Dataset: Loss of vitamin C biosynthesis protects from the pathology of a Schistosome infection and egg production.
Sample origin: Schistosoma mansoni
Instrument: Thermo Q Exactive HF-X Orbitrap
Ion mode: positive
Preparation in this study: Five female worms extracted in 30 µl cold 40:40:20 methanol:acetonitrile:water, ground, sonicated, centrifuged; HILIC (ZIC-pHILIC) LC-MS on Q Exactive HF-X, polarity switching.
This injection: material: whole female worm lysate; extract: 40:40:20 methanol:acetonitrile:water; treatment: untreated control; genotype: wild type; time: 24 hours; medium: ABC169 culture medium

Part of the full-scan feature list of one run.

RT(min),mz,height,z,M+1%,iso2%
5.71,976.384,7.6e5,1,40,-
5.71,239.055,4.6e5,-,-,-
5.75,953.400,2.4e6,1,41,-
5.75,240.083,1.2e6,-,-,-
5.75,753.256,1.0e6,-,-,-
5.75,237.090,9.7e5,-,-,-
5.75,242.186,9.5e5,-,-,-
5.75,236.084,9.3e5,-,-,-
5.75,113.107,6.7e5,-,-,-
5.75,119.301,4.7e5,-,-,-
5.75,238.093,4.4e5,-,-,-
5.75,192.056,4.4e5,-,-,-
5.75,77.845,3.5e5,-,-,-
5.79,244.093,1.9e6,-,-,-
5.79,450.192,1.8e6,-,-,-
5.79,241.111,1.7e6,-,-,-
5.79,975.381,1.4e6,-,-,-
5.79,130.049,1.3e6,-,-,-
5.79,239.082,1.2e6,-,-,-
5.79,244.128,1.2e6,-,-,-
5.79,272.125,1.1e6,-,-,-
5.79,74.096,1.0e6,-,-,-
5.79,230.113,7.5e5,-,-,-
5.79,212.104,7.5e5,-,-,-
5.79,81.045,5.7e5,-,-,-
5.79,97.076,4.4e5,-,-,-
5.79,177.086,3.7e5,-,-,-
5.79,77.811,3.3e5,-,-,-
5.80,127.050,1.7e6,-,-,-
5.80,443.194,1.5e6,-,-,-
5.80,482.189,1.4e6,-,-,-
5.80,213.123,1.4e6,-,-,-
5.80,501.180,8.2e5,-,-,-
5.80,739.282,6.1e5,-,-,-
5.80,378.132,5.2e5,-,-,-
5.82,146.060,6.0e5,-,-,-
5.84,198.088,4.3e5,-,-,-
5.84,836.614,1.6e5,-,-,-
5.88,84.081,5.8e5,-,-,-
5.88,234.108,3.0e5,-,-,-
